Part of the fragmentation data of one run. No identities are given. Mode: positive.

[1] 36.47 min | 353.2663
{"peaks": [[353.2670,10000],[56.9651,2917],[99.0510,2500],[109.1230,2147],[85.0780,1864],[69.0601,1801],[97.0920,1794],[71.0570,1450],[95.0610,1241],[233.1920,1217],[123.0700,960],[177.0010,958],[335.3390,879],[121.0110,810],[197.0301,698],[293.1631,685],[137.0991,668],[336.2610,657],[100.0470,653],[107.0880,580],[311.1620,566],[325.1740,531]]}

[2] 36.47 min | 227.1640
{"peaks": [[54.9291,10000],[83.0230,4355],[72.9700,1904],[56.9400,536],[69.0830,516],[209.1700,499],[109.1040,357],[107.0300,339],[121.1440,314],[97.0870,292],[95.1170,277],[81.0690,276],[149.0000,272]]}

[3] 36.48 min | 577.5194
{"peaks": [[95.0331,10000],[83.1030,7481],[81.0611,6425],[68.9420,6053],[71.0220,4607],[123.1460,3432],[239.0910,3293],[66.9980,3240],[97.0180,3191],[265.3010,3177],[121.0680,3163],[85.1030,3100],[477.3340,1762],[376.2090,1688],[247.1460,1640],[473.7681,1396],[110.9990,1346],[202.1091,1261],[149.1570,1213],[559.2061,1186],[107.0320,1167],[309.1950,1164]]}

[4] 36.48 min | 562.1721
{"peaks": [[247.2011,10000],[268.7050,9914],[308.2150,9217],[502.1141,8970],[285.1200,8481],[532.4830,7992],[368.2870,7929],[533.6980,7336],[506.3160,7232],[387.0360,6766],[426.1280,6381],[512.2391,5984],[74.0260,5932],[223.8140,5624],[455.7561,5619],[211.1711,5532],[477.8860,5348],[373.7880,5311],[327.2360,5210],[365.3400,4801],[136.9600,4672],[378.8130,4646]]}

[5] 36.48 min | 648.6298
{"peaks": [[264.2470,10000],[262.2420,3549],[630.6071,2554],[549.0010,2434],[278.2400,1793],[280.2150,1601],[612.6000,1517],[265.3340,1431],[398.7360,1396],[356.7171,1351],[548.4860,969],[521.9830,881],[422.7200,847],[553.9601,722],[600.6481,721],[538.9891,712],[522.7031,703],[184.1510,685],[92.8780,683],[380.4590,645],[298.2660,606],[264.7280,593]]}

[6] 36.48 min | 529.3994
{"peaks": [[184.0640,10000],[104.0881,7539],[529.4060,6748],[511.4250,2097],[102.1111,1246],[103.1330,309],[258.0990,263]]}

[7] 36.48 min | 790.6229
{"peaks": [[184.0540,10000],[185.0190,2017],[790.6180,1324],[186.1720,1099],[731.5881,550],[86.0861,459]]}

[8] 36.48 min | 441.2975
{"peaks": [[99.0841,10000],[352.1631,3809],[158.9841,1420],[381.1941,898],[123.1621,591],[181.1190,522],[102.0590,482],[109.0660,481],[83.0701,453],[95.1040,440],[69.0930,436],[111.0621,411],[385.2790,374],[56.9861,350],[135.1050,349],[81.0291,343],[97.1240,337],[152.9761,312],[341.2761,307],[67.0260,301],[315.1960,280],[203.1010,274]]}

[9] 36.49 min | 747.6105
{"peaks": [[184.1230,10000],[184.9960,1497],[287.2300,894],[623.5181,853],[286.2191,484],[86.0460,371],[146.9550,358],[606.5660,252],[125.0181,244],[624.0421,233],[220.9911,212],[426.9680,208],[458.7690,204]]}

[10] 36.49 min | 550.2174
{"peaks": [[384.7700,10000],[426.8670,6123],[468.8750,4070],[356.6901,3506],[510.8760,2296],[239.0871,1224],[372.0421,723],[240.9480,717],[240.0150,696],[220.9801,646],[222.1481,522],[224.9710,504],[225.9730,487],[357.2241,475],[497.3100,461],[223.0090,450],[371.0531,439],[242.1120,404],[302.0770,378],[298.1410,372],[296.1601,363],[227.0590,357]]}

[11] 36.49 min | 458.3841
{"peaks": [[308.2580,10000],[127.0981,8560],[181.0440,5093],[202.8840,2979],[88.0830,2905],[199.1180,2742],[315.2171,1862],[109.0760,1650],[203.2400,1614],[405.2361,1417],[73.9511,1255],[71.0010,1058],[185.0651,1058],[86.0400,1057],[358.8081,949],[423.2780,926],[209.2240,820],[138.9370,811],[94.9671,770],[326.3420,766],[387.2500,753],[311.2500,751]]}

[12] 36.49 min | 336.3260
{"peaks": [[319.1440,10000],[97.0630,9816],[149.0340,8939],[301.2511,8872],[95.0841,6984],[109.0700,6734],[88.9830,5447],[151.1420,4749],[70.9800,4490],[121.0971,4332],[135.0551,4307],[202.0361,4146],[111.0390,4020],[124.9510,3780],[235.2470,3699],[163.1491,3634],[179.0621,3356],[150.0011,3198],[85.0231,3168],[318.2490,3091],[56.9381,2962],[60.0231,2851]]}

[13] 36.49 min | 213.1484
{"peaks": [[213.1461,10000],[68.9301,5552],[56.9650,4570],[54.9610,3408],[156.9971,3142],[97.0441,2361],[99.1060,2289],[195.1110,2009],[111.1001,1918],[141.0980,1812],[108.9380,1665],[95.0190,1606],[185.0240,1573],[42.9070,1520],[126.0770,1508],[143.0990,1508],[81.0520,1335],[107.1251,1263],[83.0471,1238],[153.0860,1052],[135.0440,1030],[113.0321,930]]}

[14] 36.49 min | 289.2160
{"peaks": [[99.0171,10000],[121.0220,6244],[95.0311,5576],[271.1830,4403],[229.0301,4179],[162.9480,4083],[85.1171,3657],[201.0010,3287],[146.9760,3186],[149.0211,2914],[71.0850,2568],[175.0450,2459],[247.1590,2219],[253.1290,2214],[196.9620,2209],[97.0730,2191],[82.9220,2155],[80.9110,2106],[88.9071,2061],[66.9630,1981],[108.9680,1853],[133.0830,1810]]}

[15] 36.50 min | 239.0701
{"peaks": [[221.0730,10000],[90.9171,6363],[57.0070,5690],[105.0591,4570],[89.1160,4396],[95.0740,3112],[73.0130,2947],[137.0460,2423],[81.1110,2343],[133.0211,2233],[83.0270,1942],[119.0980,1879],[68.9741,1691],[85.0390,1564],[197.0331,1541],[71.0420,1471],[54.9730,1461],[97.0721,1395],[163.0521,1371],[107.1370,1291],[58.9650,1261],[161.0430,1249]]}

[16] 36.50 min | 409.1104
{"peaks": [[229.0540,10000],[270.9041,9927],[391.1770,2780],[349.1880,2334],[352.7621,2300],[367.3120,2300],[109.0860,2266],[71.0661,2046],[85.1020,1863],[69.0001,1854],[81.0860,1736],[288.9800,1681],[111.0261,1620],[100.9520,1573],[135.1130,1519],[381.1031,1482],[97.0750,1413],[373.3080,1293],[167.0990,1144],[149.1500,1030],[402.1630,894],[134.0930,893]]}

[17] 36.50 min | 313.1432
{"peaks": [[139.1040,10000],[203.1300,7041],[121.0581,4951],[226.1810,4326],[149.0530,3999],[91.0431,3564],[56.9201,2971],[70.9631,2891],[80.9280,2842],[185.1100,2778],[91.9970,2720],[97.0170,1514],[69.0860,1495],[225.0850,1464],[92.9491,1145],[150.9270,837],[82.0561,825],[159.1670,823],[255.1100,778],[227.1370,739],[83.0410,734],[186.9700,703]]}

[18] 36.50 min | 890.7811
{"peaks": [[591.5490,10000],[617.5840,7241],[577.6850,6655],[109.0340,2198],[622.5831,2057],[147.0141,1735],[672.4400,1588],[593.5900,1416],[805.6050,1378],[279.2630,1247],[621.7030,1213],[92.9830,1144],[575.4971,1125],[98.9780,1080],[606.5701,1004],[185.0590,1000],[773.4590,972],[135.1151,948],[183.9190,914],[279.7060,898],[81.0320,892],[746.5500,876]]}

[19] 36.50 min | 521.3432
{"peaks": [[184.0701,10000],[104.0790,7434],[185.0711,3703],[298.9171,1726],[503.3560,1462],[485.3151,961],[148.9291,904],[108.9920,894],[300.9611,886],[225.1950,862],[417.1701,808],[459.0550,761],[356.0961,712],[337.2461,688],[241.7751,678],[283.1800,670],[223.0860,647],[80.9180,629],[74.0451,609],[71.0270,605],[220.8381,600],[284.0970,587]]}

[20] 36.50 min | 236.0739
{"peaks": [[219.0611,10000],[140.8891,7155],[95.0440,4751],[56.9920,3541],[180.0831,3298],[104.0411,1983],[105.0680,1077],[55.9220,1023],[77.0110,931],[57.9750,828],[102.0240,794],[133.0771,722],[135.1380,664],[171.1680,661],[179.1181,634],[58.9810,633],[143.1340,473],[218.0430,441],[107.0400,401],[208.2030,372],[121.0380,361],[162.1110,342]]}

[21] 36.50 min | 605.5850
{"peaks": [[346.3021,10000],[299.2310,8076],[570.6370,7983],[265.2660,1697],[95.0520,961],[264.3230,862],[85.0790,737],[71.0180,545],[97.0710,440],[149.0801,347],[402.4570,337],[243.1900,328],[225.2070,327],[81.0491,315],[346.7840,312],[123.0651,298],[299.8881,265],[571.5411,264],[236.0960,226],[415.8130,222],[429.7161,219],[341.3200,217]]}

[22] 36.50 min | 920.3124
{"peaks": [[239.0000,10000],[221.0300,7002],[369.1340,4160],[225.0860,3804],[295.1560,3674],[298.9920,3513],[148.9120,2163],[224.7820,2135],[835.6771,2128],[166.9690,1874],[652.7031,1764],[354.9920,1660],[227.0050,1108],[281.0740,922],[576.4020,688],[776.4190,565],[816.2921,540],[570.4450,525],[313.0951,519],[146.9300,514],[566.1061,510],[184.0941,463]]}

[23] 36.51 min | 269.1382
{"peaks": [[99.0790,10000],[100.0560,5020],[54.9131,3369],[57.0391,3027],[158.1300,1847],[71.0500,1696],[227.7730,1266],[56.0080,954],[228.2110,906],[83.0740,877],[80.9551,811],[88.0690,678],[142.9350,661],[253.2271,648],[95.0061,583],[199.8910,574],[58.0491,569],[153.9020,507],[85.0050,487],[68.9520,463],[252.3040,456],[235.1831,428]]}

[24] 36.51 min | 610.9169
{"peaks": [[356.0901,10000],[355.0490,6191],[468.7600,1982],[510.8340,1675],[221.1570,1659],[441.8750,1545],[384.7710,1538],[239.2081,1495],[299.0680,1322],[73.0240,1271],[284.7970,1252],[575.5670,1103],[299.9250,1080],[514.9960,1058],[419.8420,978],[166.9851,959],[426.6560,941],[373.0710,890],[426.9920,873],[542.8060,854],[483.6811,804],[285.9301,743]]}

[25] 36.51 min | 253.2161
{"peaks": [[99.0650,10000],[56.9101,9262],[197.0270,8890],[141.0990,8811],[81.0960,4341],[68.9670,3857],[179.0650,3854],[97.0870,3408],[83.0970,3249],[225.1380,3061],[123.0451,2932],[235.0020,2880],[109.0951,2874],[229.0540,2674],[55.0130,2350],[107.1451,2253],[164.9991,2178],[149.0840,2165],[217.2150,2147],[147.1100,1902],[169.0731,1782],[110.9960,1771]]}

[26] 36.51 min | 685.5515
{"peaks": [[570.6190,10000],[358.9500,3066],[429.9771,1191],[359.9530,1189],[356.1411,1073],[239.0661,936],[225.0720,783],[71.0270,672],[240.1221,604],[355.1700,548],[91.1120,527],[272.1431,526],[300.0190,508],[355.7260,453],[391.9621,436],[342.2371,435],[360.3100,420],[226.1350,382],[519.8160,370],[553.9451,354],[184.0910,350],[354.8221,336]]}

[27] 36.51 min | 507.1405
{"peaks": [[123.0360,10000],[123.9630,2798],[423.6681,2703],[382.0250,2462],[104.1280,2269],[381.6970,2198],[412.1610,1133],[424.3280,1065],[479.9321,723],[381.0201,602],[406.1450,600],[95.0501,550],[473.2760,543],[293.2370,493],[477.6810,479],[214.8701,463],[427.5150,463],[453.5480,449],[433.3801,442],[448.2851,434],[264.7630,425],[283.1511,405]]}

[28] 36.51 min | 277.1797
{"peaks": [[222.1691,10000],[56.9291,8906],[137.1230,8184],[59.9190,7671],[236.2430,6035],[235.9370,5776],[109.0201,5068],[164.9330,4626],[160.0070,4480],[160.9741,4373],[178.0760,3625],[220.0280,3574],[100.8661,3567],[147.9970,3513],[57.9280,3279],[155.0250,3252],[149.0331,3130],[180.1971,3054],[161.8511,2881],[203.8171,2878],[123.1400,2856],[95.0920,2830]]}

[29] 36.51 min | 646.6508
{"peaks": [[264.2220,10000],[278.2250,6733],[282.2650,1030],[628.6960,912],[292.3280,732],[382.2980,513],[252.2630,444],[123.1131,412],[280.2791,396],[438.7681,353],[296.1600,351],[611.5270,277],[265.9650,244],[463.2830,244],[110.9460,234],[261.9620,229],[354.8030,202]]}

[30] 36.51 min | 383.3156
{"peaks": [[383.3100,10000],[326.9150,3518],[327.2410,2571],[213.1091,1937],[56.9090,1372],[197.1071,1171],[71.0711,1058],[95.0020,909],[81.0670,682],[109.1370,671],[82.9641,629],[85.0470,628],[67.0270,565],[365.1610,562],[97.0611,472],[133.1510,428],[123.1530,424],[135.1350,354],[111.1441,340],[147.0951,319],[356.0480,309],[249.1451,291]]}

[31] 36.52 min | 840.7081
{"peaks": [[184.0740,10000],[544.4960,1198],[600.4510,887],[146.8220,852],[86.0801,826],[548.7300,804],[598.5051,789],[543.4540,779],[83.0850,703],[615.3521,701],[546.7470,690],[574.4650,672],[337.0741,664],[311.3391,628],[163.0780,584],[569.5090,583],[123.0090,553],[570.4140,547],[607.6690,544],[95.1260,526],[133.0440,504],[823.6920,497]]}

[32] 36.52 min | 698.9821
{"peaks": [[239.1510,10000],[225.0051,8047],[221.0701,7910],[299.1711,6797],[369.1010,4634],[149.0840,4631],[300.2440,4119],[221.9770,4050],[240.0650,4016],[226.0620,3796],[295.1170,3745],[167.0070,3679],[635.0551,3674],[296.1451,3477],[370.0450,2996],[238.7270,2396],[518.7450,2098],[227.0150,2008],[557.0280,1642],[672.4160,1334],[532.7900,1268],[355.9111,1244]]}

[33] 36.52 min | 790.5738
{"peaks": [[184.1431,10000],[185.0721,2191],[185.9980,1075],[731.6520,958],[86.0841,463],[607.5400,300]]}

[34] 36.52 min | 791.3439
{"peaks": [[184.1340,10000],[315.3720,2976],[775.4451,1824],[314.2740,1677],[733.5790,566],[651.5550,499],[609.4600,350],[184.7901,237]]}

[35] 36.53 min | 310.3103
{"peaks": [[101.0541,10000],[310.3061,9062],[59.0380,5229],[97.1251,4304],[57.0271,3452],[83.0160,3435],[69.0350,2352],[111.0910,1790],[95.0451,1693],[123.0980,1678],[109.0230,1548],[293.2731,1315],[107.1141,1187],[100.0441,1157],[71.1030,1129],[135.0461,1115],[159.0820,1000],[163.1130,976],[233.0750,938],[93.0710,912],[54.9520,906],[194.1530,903]]}

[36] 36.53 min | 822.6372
{"peaks": [[184.1021,10000],[639.6860,1053],[763.5161,594],[124.9530,332],[185.1491,307],[146.9341,299],[577.5630,231]]}

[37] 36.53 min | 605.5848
{"peaks": [[571.5450,10000],[300.2680,5674],[299.2230,4885],[347.2280,3989],[346.4081,3523],[266.2490,1620],[588.4930,1265],[81.0160,1221],[346.7680,1147],[473.7711,887],[97.0690,825],[123.1520,751],[225.2840,737],[523.7250,704],[134.9400,700],[388.8441,669],[131.0580,650],[564.8130,625],[248.1940,593],[422.6890,585],[403.7581,582],[540.0361,557]]}

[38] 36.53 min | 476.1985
{"peaks": [[141.9830,10000],[372.0800,4128],[88.0480,3970],[240.0711,3918],[221.9991,3862],[301.0050,3687],[149.0571,3616],[223.0491,3474],[241.1220,3022],[241.9720,2920],[227.0600,2869],[302.1040,2856],[168.0041,2854],[300.0880,2747],[166.9930,2673],[224.9361,2485],[202.1341,2410],[221.1550,2216],[239.1010,2163],[226.0241,2134],[297.7260,2046],[151.0720,1838]]}

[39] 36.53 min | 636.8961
{"peaks": [[619.7191,10000],[269.2920,8101],[268.3280,7480],[443.7000,2849],[486.7411,2754],[368.4280,2700],[471.8411,2212],[387.6860,2178],[429.6991,2043],[556.0190,1964],[401.7740,1920],[369.3330,1875],[513.9010,1736],[430.0871,1581],[413.7280,1578],[286.2581,1539],[512.7560,1440],[470.7451,1382],[499.9460,1382],[528.9330,1365],[401.2510,1340],[357.6720,1290]]}

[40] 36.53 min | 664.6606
{"peaks": [[496.3231,10000],[552.3550,8306],[608.4470,4380],[495.2670,4253],[540.9600,3284],[264.2690,2947],[551.3961,2131],[513.8790,2122],[622.9950,2119],[278.2631,2041],[456.8141,1755],[440.2910,1665],[414.8441,1410],[498.8780,1306],[471.7250,1180],[429.6580,1005],[439.2400,941],[527.8721,604],[485.8011,591],[646.6880,438],[282.3051,397],[429.0451,378]]}

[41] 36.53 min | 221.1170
{"peaks": [[91.0070,10000],[72.9781,9395],[91.9960,6670],[73.9781,5415],[161.9860,1597],[179.9951,1493],[166.0060,1288],[56.9741,882],[87.0620,878],[138.0590,795],[204.1501,783],[94.9911,770],[137.0671,644],[74.8960,544],[194.0780,512],[134.1761,475],[160.9981,444],[94.0220,427],[208.0130,418],[179.1030,395],[176.0090,385],[142.8980,364]]}

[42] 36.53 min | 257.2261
{"peaks": [[56.9460,10000],[201.1541,5056],[183.0400,4649],[108.0740,4043],[71.0960,3651],[54.9080,3229],[80.9511,3213],[211.1000,3165],[95.0040,3048],[83.0560,2937],[239.0500,2769],[175.0461,2739],[135.9790,2679],[133.1380,2663],[187.0390,2627],[97.0841,2592],[123.1210,2461],[130.9640,2410],[173.1081,2376],[68.9930,2298],[89.0300,2225],[147.0460,2208]]}

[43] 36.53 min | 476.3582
{"peaks": [[239.0960,10000],[225.0370,8687],[299.0270,8081],[221.0950,7964],[369.1130,7778],[295.1331,6968],[167.0600,5522],[149.0361,5430],[381.3520,2644],[313.0731,1763],[280.9861,1727],[73.0480,1376],[354.9901,1278],[226.8851,1168],[285.0580,622],[387.1471,469],[283.0370,372],[339.2610,345],[117.0371,331],[223.0580,305],[159.0240,235]]}

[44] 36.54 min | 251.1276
{"peaks": [[59.0111,10000],[148.9720,2568],[99.0120,2224],[233.0891,1287],[56.8910,1161],[94.9930,1061],[120.0200,766],[191.1910,550],[69.0370,389],[121.1511,387],[174.9810,360],[177.1171,327],[105.0701,316],[123.1411,309],[107.1000,308],[205.0561,307],[81.0921,291],[163.0990,279],[194.9780,262],[97.0531,261],[209.2310,252],[193.1850,251]]}

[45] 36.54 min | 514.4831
{"peaks": [[88.1210,10000],[384.8011,4646],[356.6740,3223],[426.7320,2167],[100.1131,1682],[357.1400,1660],[383.8251,855],[430.6550,851],[399.8660,831],[385.3390,743],[71.0781,710],[398.8840,698],[335.3700,665],[384.3850,647],[479.4640,632],[183.8931,579],[399.4470,508],[433.5181,410],[393.7220,386],[370.2291,371],[403.9001,350],[151.9390,346]]}

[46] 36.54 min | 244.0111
{"peaks": [[83.0730,10000],[54.9941,8853],[72.9360,2798],[159.9480,1216],[215.9880,792],[226.2340,723],[112.0111,632],[140.9700,611],[187.9720,594],[129.9600,538],[85.0331,504],[227.0371,493],[110.9731,450],[184.0840,416],[198.0790,415],[143.9450,381],[163.1221,366],[131.8960,360],[56.9060,331],[161.9630,325],[114.0040,305],[121.0760,299]]}

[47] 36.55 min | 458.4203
{"peaks": [[308.2140,10000],[127.1411,8726],[203.0970,3201],[181.1190,3198],[198.9871,2297],[88.0570,1700],[70.9521,1416],[109.0430,1246],[139.0461,1196],[153.1360,1155],[73.9720,1115],[133.1230,958],[83.0701,859],[271.1860,826],[125.0850,722],[84.1101,663],[175.0210,658],[408.9781,649],[271.9250,645],[121.0680,640],[426.0460,633],[323.1810,550]]}

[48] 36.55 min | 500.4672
{"peaks": [[74.0890,10000],[203.1200,1279],[358.6611,533],[444.2550,507],[185.1880,382],[56.0051,298],[417.1111,292],[177.2010,255]]}

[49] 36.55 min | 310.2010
{"peaks": [[310.1970,10000],[59.0220,5571],[56.9751,4014],[97.0650,3962],[83.0571,3113],[69.0460,2588],[111.1151,2238],[80.9790,2020],[265.1040,1785],[275.1380,1604],[95.0640,1526],[250.1320,1460],[59.9830,1355],[71.0690,1340],[125.1200,1276],[149.0660,1270],[85.0420,1138],[54.9650,1116],[121.0710,1085],[134.9120,1021],[268.1620,972],[163.0470,937]]}

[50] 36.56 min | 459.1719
{"peaks": [[158.9970,10000],[383.2480,7886],[149.0300,7412],[240.0991,5928],[239.0550,5425],[225.0390,5044],[167.0020,4990],[299.9021,4236],[225.9230,4045],[298.9090,3958],[221.0750,3494],[226.2620,3252],[119.1220,3054],[222.0870,2900],[150.0600,2786],[300.2420,2561],[299.2820,1848],[72.9580,1788],[91.0030,1597],[167.9480,1570],[226.9430,1470],[369.8890,1450]]}

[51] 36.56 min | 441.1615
{"peaks": [[99.0311,10000],[352.0200,3581],[158.9450,2007],[381.2500,1974],[370.7040,1445],[265.2010,1047],[97.1060,996],[385.2040,949],[111.1070,753],[153.0471,724],[356.9580,637],[81.0070,625],[315.1910,569],[181.0430,560],[125.0500,533],[354.9801,524],[102.1190,501],[381.7280,493],[328.9541,458],[398.6631,455],[135.1100,410],[359.0621,393]]}

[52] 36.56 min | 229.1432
{"peaks": [[100.0490,10000],[69.0130,2369],[114.0460,1764],[54.9850,1652],[107.9680,1481],[150.9870,1312],[115.1171,1163],[104.9781,714],[82.9921,711],[97.0890,635],[56.9980,601],[84.9941,579],[111.0400,569],[100.9040,527],[159.0710,522],[70.9871,521],[73.0400,496],[141.9810,466],[81.0971,420],[108.9670,408],[140.9700,389],[123.0530,365]]}

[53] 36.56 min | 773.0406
{"peaks": [[239.0650,10000],[225.0910,9526],[184.0300,9067],[221.0420,7188],[240.1440,4927],[222.1600,3679],[148.9330,3450],[295.9771,3169],[167.0850,3071],[465.9380,3032],[299.9780,3030],[298.9211,2869],[295.3200,2839],[507.9071,2712],[226.1410,2708],[294.9500,2700],[511.7450,2490],[713.0560,2377],[423.8531,2108],[369.1670,1998],[313.1111,1764],[355.0861,1600]]}

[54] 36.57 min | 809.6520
{"peaks": [[184.0941,10000],[626.6011,2220],[185.0701,1681],[750.6240,1328],[146.9040,693],[604.6230,536],[625.6201,275]]}

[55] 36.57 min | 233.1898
{"peaks": [[56.8931,10000],[177.0740,9737],[215.0990,6258],[178.0450,5023],[145.1030,5008],[190.9860,4459],[135.0990,4373],[58.9571,3986],[109.0201,3855],[123.1141,3148],[159.2010,3067],[104.9760,2934],[69.0221,2889],[175.1441,2800],[119.0440,2584],[95.0550,2511],[107.1220,2312],[149.1540,2233],[121.0420,2068],[205.2350,2059],[93.1260,1888],[163.1760,1787]]}

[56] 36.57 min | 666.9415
{"peaks": [[542.9100,10000],[624.8840,9854],[648.6760,8740],[369.3610,7666],[500.7310,7344],[515.8750,6162],[416.5100,4316],[416.9160,4285],[473.6941,3906],[514.8630,2751],[280.2130,2416],[488.8970,2362],[252.1451,2224],[501.2071,2030],[649.4860,1910],[311.3201,1891],[582.7600,1780],[529.8320,1639],[487.9920,1520],[625.4351,1431],[315.2050,1429],[456.9061,1393]]}

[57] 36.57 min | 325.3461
{"peaks": [[57.0000,10000],[83.0740,8364],[96.9840,6952],[307.2990,6183],[69.0300,6041],[71.0070,6002],[265.0770,5212],[85.0710,4516],[81.0560,4311],[111.0890,3759],[233.0410,3340],[123.0940,3279],[237.0480,2537],[105.0240,2082],[95.1260,1968],[93.0990,1958],[121.1371,1846],[205.0031,1845],[229.1750,1820],[262.2431,1811],[289.2260,1793],[149.0580,1767]]}

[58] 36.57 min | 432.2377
{"peaks": [[119.0420,10000],[98.9161,8638],[149.0740,7358],[120.0370,6274],[70.9980,4949],[57.0291,4868],[135.1150,3506],[210.9390,3435],[136.0821,2510],[123.0631,2197],[68.9820,1661],[347.1211,1346],[415.2560,1252],[373.2300,1213],[97.0060,1091],[363.0020,1038],[95.1030,953],[107.0570,930],[76.9530,909],[319.2280,908],[91.0901,845],[173.1970,830]]}

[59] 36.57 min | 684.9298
{"peaks": [[358.9850,10000],[360.0570,8931],[430.2830,4495],[428.9641,4189],[355.0691,4146],[73.0030,3208],[356.1600,3088],[239.0540,3049],[355.7931,2294],[91.1141,2021],[553.0601,1857],[429.8610,1699],[166.9310,1636],[149.0920,1553],[221.0430,1425],[518.6940,1349],[519.2311,1327],[74.0141,1118],[490.1631,1106],[620.8621,1068],[411.1371,1035],[411.4620,983]]}

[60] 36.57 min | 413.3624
{"peaks": [[301.0600,10000],[71.0580,6322],[128.9590,6084],[111.0470,3963],[357.9351,3672],[100.9890,3539],[56.9480,3534],[188.9740,3477],[395.1690,2892],[102.0890,2767],[203.0510,2672],[146.8950,2406],[95.0160,1746],[85.0580,1597],[355.9341,1577],[54.9380,1538],[80.9820,1514],[247.1870,1273],[245.0560,1259],[267.1120,1234],[254.9520,1202],[105.1011,1043]]}

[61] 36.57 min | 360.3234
{"peaks": [[129.1350,10000],[185.0660,9863],[343.1750,9604],[163.1491,6470],[273.1450,4573],[56.9221,4192],[85.0740,3557],[123.1050,3516],[111.0961,3513],[249.0430,3499],[97.0690,3428],[95.0420,3250],[99.0030,2993],[304.9431,2839],[82.9300,2739],[104.9780,2693],[137.1560,2620],[54.9961,2507],[187.1701,2380],[175.0350,2354],[140.9661,2343],[202.1930,2206]]}

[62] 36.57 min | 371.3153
{"peaks": [[286.9640,10000],[73.0331,6099],[91.0520,5376],[355.1880,4180],[357.0860,3284],[128.9861,2385],[284.7810,2274],[74.9701,2208],[285.1380,2098],[149.0050,2035],[285.9450,1840],[359.8940,1801],[93.0740,1577],[270.8980,1565],[110.9281,1526],[56.9851,1394],[101.0841,1356],[269.0571,1153],[147.1220,1143],[74.0491,1042],[113.0881,1035],[300.9801,988]]}

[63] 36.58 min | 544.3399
{"peaks": [[184.0520,10000],[104.1180,6636],[526.2850,2324],[509.3950,1757],[485.3190,1736],[383.2660,1493],[355.2171,1310],[355.7000,1310],[527.2500,983],[155.1630,722],[127.1311,560],[432.4141,523],[458.7010,505],[297.7240,499],[163.0630,456],[361.0540,422],[80.9351,415],[101.0160,406],[370.3610,395],[123.0951,378],[86.0660,364],[486.2440,349]]}

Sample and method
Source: Homo sapiens
MS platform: Orbitrap Eclipse
Study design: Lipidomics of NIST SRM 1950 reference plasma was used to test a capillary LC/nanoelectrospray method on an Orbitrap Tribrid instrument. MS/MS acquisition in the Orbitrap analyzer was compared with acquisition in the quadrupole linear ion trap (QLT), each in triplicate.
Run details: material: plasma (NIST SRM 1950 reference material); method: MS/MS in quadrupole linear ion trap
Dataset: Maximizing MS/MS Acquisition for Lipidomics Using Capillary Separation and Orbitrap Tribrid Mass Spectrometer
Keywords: lipidomics, nanoLC, tribrid instrument
